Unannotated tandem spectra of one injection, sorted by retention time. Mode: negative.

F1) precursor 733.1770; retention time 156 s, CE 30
- 124.991 [100]

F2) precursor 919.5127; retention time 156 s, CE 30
- 883.520 [1]
- 919.516 [100]

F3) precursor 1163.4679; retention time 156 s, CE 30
- 555.281 [73]
- 947.548 [13]
- 1163.470 [100]

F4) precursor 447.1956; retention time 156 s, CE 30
- 134.047 [18]
- 180.056 [14]
- 206.042 [51]
- 274.135 [63]
- 393.171 [100]
- 411.168 [51]

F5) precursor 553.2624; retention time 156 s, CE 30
- 299.044 [1]
- 553.263 [100]

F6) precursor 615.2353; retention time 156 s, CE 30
- 358.971 [9]
- 358.997 [14]
- 531.174 [14]
- 547.159 [7]
- 553.264 [64]
- 555.282 [100]
- 557.276 [18]
- 579.192 [51]
- 579.241 [11]
- 615.234 [85]

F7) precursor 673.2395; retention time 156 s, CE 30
- 61.988 [13]
- 387.224 [26]
- 397.123 [8]
- 415.144 [27]
- 487.200 [12]
- 548.245 [6]
- 555.292 [19]
- 557.271 [6]
- 575.230 [25]
- 593.204 [61]
- 593.233 [100]
- 593.263 [26]
- 637.176 [40]
- 637.266 [27]

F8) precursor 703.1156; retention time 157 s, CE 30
- 92.928 [34]
- 94.924 [100]
- 531.155 [40]
- 531.174 [5]
- 533.165 [10]
- 555.284 [21]
- 563.166 [16]
- 591.149 [51]
- 607.172 [16]
- 607.187 [16]
- 609.124 [11]
- 627.087 [27]
- 629.148 [27]
- 631.158 [6]
- 643.139 [28]
- 643.151 [17]
- 645.148 [6]
- 645.167 [17]
- 665.127 [17]
- 667.144 [17]
- 667.178 [45]
- 703.106 [29]

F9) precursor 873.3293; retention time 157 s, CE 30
- 265.144 [100]
- 873.342 [34]

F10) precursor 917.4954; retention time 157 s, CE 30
- 265.147 [2]
- 277.048 [1]
- 309.051 [1]
- 379.120 [1]
- 612.168 [2]
- 917.497 [100]

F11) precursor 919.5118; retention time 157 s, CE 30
- 883.484 [1]
- 883.541 [1]
- 919.514 [100]

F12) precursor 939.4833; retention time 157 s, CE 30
- 397.123 [1]
- 645.294 [1]
- 903.508 [3]
- 919.484 [2]
- 919.509 [4]
- 919.538 [3]
- 939.490 [100]

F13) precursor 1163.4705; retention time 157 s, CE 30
- 555.281 [78]
- 1163.473 [100]

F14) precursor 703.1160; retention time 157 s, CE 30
- 92.928 [23]
- 94.924 [100]
- 94.981 [13]
- 531.164 [26]
- 563.198 [10]
- 591.158 [40]
- 593.136 [7]
- 629.176 [7]
- 643.111 [7]
- 645.159 [36]
- 667.135 [7]
- 667.166 [41]
- 703.117 [32]

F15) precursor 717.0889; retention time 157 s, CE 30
- 108.902 [9]
- 531.177 [13]
- 607.194 [9]
- 643.163 [100]
- 657.146 [15]
- 667.481 [15]
- 681.102 [9]

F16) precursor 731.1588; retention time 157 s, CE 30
- 122.973 [100]
- 311.194 [4]
- 681.439 [33]

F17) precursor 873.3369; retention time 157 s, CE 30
- 265.144 [100]
- 873.342 [50]

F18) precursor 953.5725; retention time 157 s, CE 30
- 61.989 [2]
- 897.545 [20]
- 917.591 [6]
- 953.572 [100]

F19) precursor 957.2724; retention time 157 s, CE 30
- 224.073 [3]
- 349.113 [7]
- 397.136 [2]
- 645.137 [16]
- 681.361 [18]
- 692.200 [3]
- 925.559 [6]
- 957.271 [100]

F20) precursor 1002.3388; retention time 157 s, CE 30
- 144.065 [24]
- 269.108 [35]
- 645.157 [5]
- 734.225 [29]
- 734.254 [11]
- 877.308 [100]
- 1002.338 [60]

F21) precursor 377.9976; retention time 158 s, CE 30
- 85.966 [13]
- 110.962 [25]
- 129.991 [100]
- 130.013 [5]
- 133.006 [27]
- 136.974 [44]
- 146.014 [14]
- 153.958 [6]
- 159.020 [31]
- 162.987 [9]
- 162.994 [9]
- 166.951 [23]
- 186.035 [10]
- 201.968 [17]
- 208.960 [25]
- 243.979 [49]
- 247.995 [11]

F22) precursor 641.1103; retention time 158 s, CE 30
- 130.888 [19]
- 148.010 [41]
- 255.230 [100]
- 597.182 [41]
- 597.206 [41]

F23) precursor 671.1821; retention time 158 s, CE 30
- 61.988 [100]
- 531.149 [23]
- 531.170 [100]
- 533.157 [8]
- 533.181 [38]
- 535.157 [66]
- 535.182 [12]
- 548.225 [8]
- 548.251 [8]
- 563.208 [32]
- 567.195 [16]
- 607.182 [41]
- 608.355 [33]
- 611.183 [91]

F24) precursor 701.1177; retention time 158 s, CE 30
- 92.927 [100]
- 531.148 [9]
- 561.172 [20]
- 589.178 [18]
- 591.141 [7]
- 607.118 [14]
- 607.167 [7]
- 621.185 [7]
- 623.195 [7]
- 665.124 [10]
- 665.150 [5]

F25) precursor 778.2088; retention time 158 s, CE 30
- 607.187 [8]
- 643.160 [100]
- 742.242 [5]

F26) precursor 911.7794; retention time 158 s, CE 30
- 531.161 [36]
- 607.175 [76]
- 607.670 [12]
- 607.693 [29]
- 608.163 [12]
- 643.150 [36]
- 911.777 [100]

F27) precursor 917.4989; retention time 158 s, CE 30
- 579.292 [1]
- 857.504 [2]
- 881.509 [3]
- 881.543 [2]
- 917.502 [100]

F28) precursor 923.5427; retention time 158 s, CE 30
- 633.354 [1]
- 651.362 [1]
- 887.564 [2]
- 923.549 [100]

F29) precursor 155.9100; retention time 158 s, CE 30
- 61.990 [100]

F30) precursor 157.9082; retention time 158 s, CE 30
- 61.989 [100]

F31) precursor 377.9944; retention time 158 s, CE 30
- 85.963 [22]
- 110.959 [38]
- 129.993 [100]
- 133.002 [24]
- 136.976 [25]
- 146.020 [5]
- 159.022 [45]
- 162.987 [31]
- 164.973 [11]
- 166.949 [10]
- 180.960 [19]
- 186.038 [6]
- 205.071 [12]
- 206.970 [9]
- 206.984 [11]
- 208.965 [17]
- 243.979 [78]
- 248.000 [26]
- 342.238 [20]

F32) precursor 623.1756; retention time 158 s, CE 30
- 358.977 [1]
- 492.182 [1]
- 579.181 [3]
- 585.203 [2]
- 585.229 [1]
- 587.185 [4]
- 587.218 [1]
- 623.173 [100]

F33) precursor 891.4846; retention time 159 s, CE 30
- 623.174 [13]
- 891.482 [100]

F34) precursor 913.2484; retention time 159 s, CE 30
- 148.007 [4]
- 608.190 [7]
- 609.146 [37]
- 609.181 [22]
- 610.147 [22]
- 610.161 [22]
- 659.166 [31]
- 758.162 [25]
- 758.203 [91]
- 879.235 [9]
- 913.236 [100]

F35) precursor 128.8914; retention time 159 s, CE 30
- 128.893 [100]

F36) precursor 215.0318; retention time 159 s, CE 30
- 43.021 [12]
- 59.016 [41]
- 87.006 [100]
- 112.022 [85]

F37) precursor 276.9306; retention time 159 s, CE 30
- 71.016 [17]
- 144.872 [8]
- 214.918 [30]
- 222.990 [52]
- 250.037 [44]
- 258.916 [100]

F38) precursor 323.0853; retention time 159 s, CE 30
- 41.999 [5]
- 66.001 [8]
- 108.045 [8]
- 112.037 [8]
- 130.088 [12]
- 134.059 [22]
- 135.095 [7]
- 141.100 [5]
- 144.046 [27]
- 147.030 [44]
- 153.100 [11]
- 160.039 [15]
- 162.054 [100]
- 169.094 [27]
- 188.032 [10]
- 197.088 [10]
- 206.043 [19]
- 213.089 [20]

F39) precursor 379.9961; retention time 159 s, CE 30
- 87.962 [26]
- 112.957 [88]
- 131.030 [32]
- 131.983 [16]
- 131.993 [56]
- 133.004 [64]
- 159.020 [52]
- 164.987 [18]
- 205.060 [20]
- 208.979 [100]
- 245.970 [65]
- 245.985 [65]

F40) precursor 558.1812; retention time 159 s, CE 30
- 124.037 [4]
- 156.068 [11]
- 191.018 [7]
- 205.017 [8]
- 246.055 [10]
- 283.262 [28]
- 292.100 [4]
- 508.333 [100]
- 522.263 [37]

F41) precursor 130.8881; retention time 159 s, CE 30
- 130.890 [100]

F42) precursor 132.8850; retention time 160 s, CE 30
- 97.930 [37]
- 132.885 [100]

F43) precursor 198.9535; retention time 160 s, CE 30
- 43.000 [100]
- 59.014 [6]
- 116.930 [35]
- 180.945 [11]

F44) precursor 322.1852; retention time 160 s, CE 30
- 224.178 [15]
- 268.166 [100]

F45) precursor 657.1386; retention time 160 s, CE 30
- 546.158 [11]
- 562.176 [3]
- 577.149 [5]
- 621.135 [3]
- 621.163 [7]
- 657.132 [100]

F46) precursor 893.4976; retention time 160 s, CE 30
- 275.210 [1]
- 607.337 [2]
- 657.118 [2]
- 657.485 [6]
- 857.497 [2]
- 857.540 [2]
- 893.498 [100]

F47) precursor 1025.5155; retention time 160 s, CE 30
- 297.179 [1]
- 315.202 [1]
- 397.129 [3]
- 415.146 [3]
- 673.329 [2]
- 699.349 [1]
- 713.331 [1]
- 897.511 [2]
- 897.552 [4]
- 971.538 [7]
- 971.563 [1]
- 1025.517 [100]

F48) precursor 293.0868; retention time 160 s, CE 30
- 148.018 [54]
- 224.040 [83]
- 225.257 [100]
- 225.869 [83]
- 226.065 [50]
- 227.005 [50]
- 227.219 [50]
- 227.230 [17]

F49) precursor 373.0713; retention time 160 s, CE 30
- 65.999 [4]
- 112.041 [11]
- 166.012 [52]
- 212.053 [7]
- 221.040 [9]
- 233.042 [10]
- 246.049 [7]
- 319.082 [100]
- 346.092 [12]

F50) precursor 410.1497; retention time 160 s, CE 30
- 117.045 [21]
- 133.041 [6]
- 140.979 [24]
- 142.972 [15]
- 144.055 [57]
- 159.058 [5]
- 193.981 [5]
- 233.042 [16]
- 246.131 [28]
- 318.153 [9]
- 319.077 [9]
- 320.088 [41]
- 326.138 [5]
- 346.089 [7]
- 347.097 [100]
- 356.985 [24]
- 374.161 [15]
- 383.232 [5]

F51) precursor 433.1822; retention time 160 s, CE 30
- 59.014 [5]
- 145.042 [7]
- 177.043 [6]
- 180.065 [8]
- 206.051 [4]
- 223.069 [7]
- 238.034 [5]
- 257.110 [5]
- 265.081 [7]
- 266.070 [18]
- 301.137 [13]
- 319.156 [8]
- 346.142 [8]
- 379.158 [100]
- 379.180 [9]
- 379.191 [6]

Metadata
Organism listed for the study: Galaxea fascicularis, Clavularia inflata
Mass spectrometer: ABI Sciex 6600 TripleTOF
Sample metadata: treatment: control (27 °C); time: 72 h; method: HILIC, negative mode; material: whole coral holobiont; chromatography: HILIC; ACQUITY UPLC BEH Amide (100 x 2.1mm,1.7um)
Dataset: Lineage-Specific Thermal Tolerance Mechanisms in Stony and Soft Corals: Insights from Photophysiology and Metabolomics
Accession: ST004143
